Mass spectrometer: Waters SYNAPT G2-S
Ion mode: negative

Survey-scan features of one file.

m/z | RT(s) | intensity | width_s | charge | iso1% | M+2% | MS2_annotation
289.034 | 193 | 2.1e3 | 21 | - | - | - |
445.163 | 193 | 2.0e3 | 20 | - | - | - |
285.004 | 193 | 1.9e3 | 21 | - | - | - |
389.136 | 197 | 1.8e4 | 25 | - | - | - |
212.001 | 197 | 7.2e3 | 17 | - | - | - |
439.152 | 197 | 5.5e3 | 17 | - | - | - |
393.112 | 197 | 4.5e3 | 20 | - | - | - |
273.040 | 197 | 3.2e3 | 17 | - | - | - |
381.111 | 197 | 2.7e3 | 20 | - | - | - |
441.100 | 197 | 2.0e3 | 28 | - | - | - |
287.147 | 197 | 1.6e3 | 28 | - | - | - |
525.222 | 201 | 4.4e4 | 15 | - | - | - |
267.132 | 201 | 1.3e4 | 12 | 1 | 15 | - |
495.212 | 201 | 8.2e3 | 15 | - | - | - |
297.039 | 201 | 5.7e3 | 15 | - | - | - |
343.133 | 201 | 3.5e3 | 15 | - | - | - |
203.070 | 201 | 3.4e3 | 40 | - | - | - |
163.039 | 201 | 2.6e3 | 24 | - | - | - |
201.112 | 201 | 2.4e3 | 15 | - | - | - |
555.231 | 201 | 2.2e3 | 15 | - | - | - |
335.117 | 201 | 1.9e3 | 15 | - | - | - |
233.041 | 201 | 1.7e3 | 12 | - | - | - |
405.169 | 201 | 1.6e3 | 20 | - | - | - |
363.160 | 205 | 8.9e3 | 17 | 1 | 17 | - |
477.167 | 205 | 7.8e3 | 17 | - | - | - |
275.019 | 205 | 5.3e3 | 20 | - | - | - |
195.065 | 205 | 4.7e3 | 17 | - | - | - |
259.025 | 205 | 3.1e3 | 17 | - | - | - |
449.194 | 208 | 1.9e4 | 15 | 1 | 21 | - |
403.153 | 208 | 8.5e3 | 20 | 1 | 24 | - |
471.175 | 208 | 5.5e3 | 20 | - | - | - |
339.066 | 208 | 3.4e3 | 37 | - | - | - |
425.135 | 208 | 2.9e3 | 17 | - | - | - |
371.089 | 208 | 2.3e3 | 25 | - | - | - |
429.130 | 208 | 1.8e3 | 15 | - | - | - |
361.049 | 208 | 1.8e3 | 25 | - | - | - |
215.000 | 213 | 1.1e5 | 13 | 1 | 9 | - |
361.144 | 213 | 2.6e4 | 12 | 1 | 17 | - |
135.045 | 213 | 2.4e4 | 13 | - | - | - |
383.127 | 213 | 9.2e3 | 17 | 1 | 20 | - |
453.167 | 213 | 9.0e3 | 12 | - | - | - |
527.238 | 213 | 6.3e3 | 15 | - | - | - |
141.092 | 213 | 3.6e3 | 20 | - | - | - |
349.086 | 213 | 2.3e3 | 12 | - | - | - |
399.122 | 213 | 1.7e3 | 17 | - | - | - |
191.069 | 213 | 1.7e3 | 20 | - | - | - |
197.080 | 217 | 2.0e4 | 21 | - | - | - |
219.062 | 217 | 1.5e4 | 16 | - | - | - |
248.093 | 217 | 1.1e4 | 20 | - | - | - |
269.147 | 217 | 8.6e3 | 23 | - | - | - |
208.060 | 217 | 6.2e3 | 16 | 1 | 14 | - |
153.091 | 217 | 5.8e3 | 20 | - | - | - |
379.098 | 217 | 3.2e3 | 23 | - | - | - |
347.166 | 217 | 2.0e3 | 12 | - | - | - |
257.148 | 221 | 1.8e4 | 21 | - | - | - |
383.092 | 221 | 1.1e4 | 16 | - | - | - |
387.195 | 221 | 6.3e3 | 16 | - | - | - |
207.062 | 221 | 4.7e3 | 21 | - | - | - |
391.096 | 221 | 4.7e3 | 37 | - | - | - |
243.121 | 221 | 2.7e3 | 20 | - | - | - |
313.088 | 225 | 4.4e4 | 20 | - | - | - |
335.070 | 225 | 1.7e4 | 23 | - | - | - |
367.097 | 225 | 6.6e3 | 17 | - | - | - |
273.004 | 225 | 6.6e3 | 13 | - | - | - |
193.049 | 225 | 4.7e3 | 17 | - | - | - |
333.059 | 225 | 2.2e3 | 32 | - | - | - |
381.113 | 225 | 2.0e3 | 17 | - | - | - |
325.088 | 230 | 6.5e4 | 15 | - | - | - |
393.074 | 230 | 1.9e4 | 15 | - | - | - |
113.024 | 230 | 1.3e4 | 15 | - | - | - |
451.150 | 230 | 2.4e3 | 25 | - | - | - |
447.215 | 230 | 2.0e3 | 20 | - | - | - |
459.142 | 233 | 2.3e4 | 17 | 1 | 21 | 4 |
385.162 | 233 | 1.3e4 | 25 | 1 | 25 | - |
481.123 | 233 | 9.1e3 | 17 | 1 | 25 | - |
473.121 | 233 | 3.4e3 | 17 | 1 | 22 | - |
222.972 | 233 | 3.0e3 | 12 | - | - | - |
283.115 | 233 | 2.1e3 | 20 | - | - | - |
377.140 | 233 | 1.9e3 | 25 | - | - | - |
549.107 | 233 | 1.7e3 | 12 | - | - | - |
295.024 | 237 | 1.1e5 | 12 | - | - | - |
199.006 | 237 | 1.9e4 | 12 | - | - | - |
229.015 | 237 | 1.4e4 | 12 | - | - | - |
457.126 | 237 | 7.7e3 | 12 | 1 | 17 | - |
215.069 | 237 | 6.0e3 | 15 | - | - | - |
119.050 | 237 | 3.7e3 | 20 | - | - | - |
479.107 | 237 | 3.1e3 | 20 | - | - | - |
453.132 | 237 | 2.9e3 | 20 | 1 | 29 | - |
245.137 | 237 | 2.7e3 | 20 | - | - | - |
149.060 | 237 | 2.5e3 | 28 | - | - | - |
247.153 | 237 | 1.7e3 | 41 | - | - | - |
425.137 | 241 | 5.1e4 | 16 | - | - | - |
273.040 | 241 | 1.9e4 | 16 | - | - | - |
391.096 | 241 | 1.7e4 | 16 | - | - | - |
447.118 | 241 | 1.4e4 | 28 | - | - | - |
193.034 | 241 | 1.2e4 | 16 | - | - | - |
413.077 | 241 | 4.7e3 | 16 | - | - | - |
459.081 | 241 | 3.5e3 | 32 | - | - | - |
313.088 | 241 | 2.6e3 | 20 | - | - | - |
201.021 | 241 | 1.9e3 | 12 | - | - | - |
137.060 | 245 | 6.5e3 | 8 | - | - | - |
397.106 | 245 | 2.4e3 | 21 | - | - | - |
421.105 | 245 | 2.4e3 | 16 | - | - | - |
241.105 | 250 | 3.0e3 | 28 | - | - | - |
242.994 | 250 | 2.6e3 | 21 | - | - | - |
263.087 | 250 | 1.8e3 | 32 | - | - | - |
341.028 | 250 | 1.6e3 | 12 | - | - | - |
245.010 | 253 | 1.3e4 | 12 | - | - | - |
165.055 | 253 | 4.0e3 | 20 | - | - | - |
447.179 | 253 | 3.2e3 | 20 | - | - | - |
437.100 | 253 | 2.9e3 | 28 | - | - | - |
481.234 | 253 | 2.4e3 | 28 | - | - | - |
451.114 | 253 | 2.2e3 | 16 | - | - | - |
187.096 | 258 | 7.6e4 | 15 | - | - | - |
485.156 | 258 | 6.6e4 | 15 | - | - | - |
209.078 | 258 | 3.8e4 | 15 | - | - | - | C9H14NaO4-
345.150 | 258 | 1.0e4 | 15 | - | - | - |
413.135 | 258 | 2.2e3 | 15 | - | - | - |
539.237 | 258 | 1.7e3 | 25 | - | - | - |
259.025 | 261 | 3.9e3 | 16 | - | - | - |
427.188 | 261 | 3.9e3 | 16 | - | - | - |
449.193 | 261 | 2.7e3 | 23 | - | - | - |
433.199 | 261 | 2.1e3 | 25 | - | - | - |
399.121 | 261 | 2.1e3 | 40 | - | - | - |
373.144 | 265 | 4.3e3 | 20 | - | - | - |
396.105 | 265 | 4.0e3 | 12 | - | - | - |
389.084 | 265 | 2.8e3 | 17 | - | - | - |
283.024 | 265 | 2.7e3 | 16 | - | - | - |
445.182 | 265 | 2.3e3 | 12 | - | - | - |
495.213 | 270 | 8.2e4 | 13 | - | - | - |
243.121 | 270 | 5.6e3 | 17 | - | - | - |
525.222 | 270 | 5.2e3 | 20 | - | - | - |
333.201 | 270 | 4.6e3 | 13 | - | - | - |
455.183 | 270 | 3.1e3 | 17 | - | - | - |
265.102 | 270 | 2.1e3 | 28 | - | - | - |
389.139 | 270 | 2.0e3 | 25 | - | - | - |
269.147 | 273 | 9.1e5 | 17 | 1 | 12 | 1 |
337.133 | 273 | 4.3e4 | 17 | 1 | 15 | - |
251.137 | 273 | 1.8e4 | 25 | - | - | - |
145.061 | 273 | 1.5e4 | 17 | - | - | - |
361.144 | 273 | 1.4e4 | 25 | - | - | - |
541.253 | 273 | 1.1e4 | 12 | 1 | 31 | - |
405.117 | 273 | 4.4e3 | 17 | - | - | - |
375.159 | 273 | 3.6e3 | 17 | - | - | - |
399.100 | 273 | 3.0e3 | 13 | - | - | - |
473.102 | 273 | 2.3e3 | 25 | - | - | - |
405.169 | 278 | 1.2e5 | 17 | 1 | 18 | - |
345.150 | 278 | 8.1e4 | 12 | 1 | 15 | 2 |
427.150 | 278 | 2.3e4 | 21 | - | - | - |
485.156 | 278 | 1.4e4 | 17 | - | - | - |
413.135 | 278 | 1.0e4 | 12 | - | - | - |
495.135 | 278 | 4.1e3 | 21 | - | - | - |
449.100 | 278 | 3.7e3 | 25 | - | - | - |
507.138 | 278 | 2.8e3 | 20 | - | - | - |
445.199 | 278 | 2.7e3 | 20 | - | - | - |
368.075 | 278 | 1.8e3 | 20 | - | - | - |
227.126 | 278 | 1.8e3 | 25 | - | - | - |
429.165 | 278 | 1.7e3 | 21 | - | - | - |
327.103 | 281 | 8.4e3 | 13 | - | - | - |
425.137 | 281 | 7.9e3 | 20 | - | - | - |
231.031 | 281 | 6.4e3 | 13 | - | - | - |
395.089 | 281 | 2.8e3 | 20 | - | - | - |
385.179 | 281 | 2.6e3 | 25 | 1 | 22 | - |
201.021 | 286 | 3.9e3 | 20 | - | - | - |
385.142 | 286 | 3.3e3 | 48 | 1 | 25 | - |
363.159 | 286 | 2.2e3 | 15 | - | - | - |
319.186 | 290 | 9.7e4 | 20 | 1 | 18 | - |
509.227 | 290 | 1.6e4 | 16 | - | - | - |
217.015 | 290 | 7.4e3 | 12 | - | - | - |
399.177 | 290 | 4.7e3 | 12 | - | - | - |
201.111 | 290 | 2.7e3 | 25 | - | - | - |
357.112 | 290 | 2.0e3 | 16 | - | - | - |
345.149 | 293 | 4.2e4 | 12 | 1 | 17 | - |
389.084 | 293 | 1.9e4 | 12 | - | - | - |
413.135 | 293 | 7.7e3 | 12 | - | - | - |
429.186 | 293 | 4.2e3 | 20 | - | - | - |
411.066 | 293 | 3.6e3 | 12 | - | - | - |
383.164 | 298 | 2.6e3 | 45 | 1 | 14 | - |
199.096 | 298 | 2.5e3 | 48 | - | - | - |
338.065 | 301 | 3.4e3 | 12 | - | - | - |
513.222 | 306 | 7.4e3 | 16 | 1 | 33 | - |
493.158 | 306 | 2.8e3 | 20 | - | - | - |
185.117 | 306 | 2.5e3 | 16 | - | - | - |
535.205 | 306 | 1.8e3 | 16 | - | - | - |
243.121 | 309 | 1.4e4 | 16 | 1 | 11 | - |
265.102 | 309 | 7.4e3 | 20 | - | - | - |
199.132 | 309 | 5.6e3 | 20 | - | - | - |
345.150 | 309 | 5.2e3 | 20 | - | - | - |
229.016 | 309 | 3.6e3 | 15 | - | - | - | C9H9O5S-
361.144 | 309 | 3.1e3 | 20 | 1 | 19 | - |
433.200 | 309 | 2.8e3 | 16 | 1 | 16 | - |
174.955 | 314 | 4.7e3 | 101 | - | - | - |
273.168 | 314 | 4.5e3 | 28 | - | - | - |
217.016 | 314 | 1.9e3 | 15 | - | - | - |
155.107 | 318 | 2.3e3 | 16 | - | - | - |
239.900 | 318 | 2.2e3 | 89 | 1 | 17 | - |
413.157 | 321 | 8.0e3 | 15 | - | - | - |
459.082 | 321 | 3.1e3 | 25 | - | - | - |
145.930 | 321 | 2.6e3 | 177 | - | - | - |
509.229 | 326 | 2.5e4 | 13 | - | - | - |
